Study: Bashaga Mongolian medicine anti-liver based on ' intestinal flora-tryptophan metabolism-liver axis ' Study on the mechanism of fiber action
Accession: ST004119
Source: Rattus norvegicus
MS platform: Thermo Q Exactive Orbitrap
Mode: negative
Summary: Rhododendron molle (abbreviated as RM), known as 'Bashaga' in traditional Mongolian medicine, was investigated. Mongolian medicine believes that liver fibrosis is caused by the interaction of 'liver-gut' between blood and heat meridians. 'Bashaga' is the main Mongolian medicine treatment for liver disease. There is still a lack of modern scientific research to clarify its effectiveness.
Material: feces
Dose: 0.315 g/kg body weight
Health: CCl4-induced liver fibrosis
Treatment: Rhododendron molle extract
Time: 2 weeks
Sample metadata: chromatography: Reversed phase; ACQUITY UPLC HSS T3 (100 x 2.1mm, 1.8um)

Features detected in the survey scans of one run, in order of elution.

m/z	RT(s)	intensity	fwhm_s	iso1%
116.933	650	5.8e4	36	-
423.291	650	3.4e4	15	-
129.974	652	6.2e5	101	-
541.262	652	3.7e5	9	-
310.239	652	2.4e5	11	-
431.193	652	2.3e5	11	-
453.231	652	1.2e5	9	-
346.996	652	1.1e5	11	-
539.305	652	1.1e5	11	-
148.969	652	1.1e5	13	-
762.533	652	9.6e4	19	32
457.333	652	8.9e4	13	-
515.246	652	8.6e4	13	-
571.272	652	8.3e4	6	-
489.929	652	7.9e4	9	-
136.862	652	7.3e4	24	-
116.893	652	6.3e4	62	-
213.015	652	5.5e4	45	-
331.972	652	5.5e4	19	-
611.428	652	5.1e4	19	-
445.332	652	5.1e4	21	-
513.288	652	4.7e4	13	-
483.241	654	6.3e5	13	28
395.153	654	4.4e5	6	-
195.997	654	3.6e5	41	-
614.536	654	3.4e5	15	45
353.954	654	2.7e5	15	-
115.915	654	2.3e5	13	-
384.935	654	1.9e5	13	-
561.363	654	1.6e5	6	-
523.305	654	1.6e5	11	-
116.924	654	1.6e5	67	-
427.179	654	1.5e5	13	-
301.033	654	1.5e5	19	-
462.141	654	1.5e5	6	-
209.066	654	1.5e5	17	-
493.293	654	1.4e5	43	-
333.938	654	1.3e5	45	-
160.934	654	1.3e5	19	-
136.025	654	1.1e5	13	-
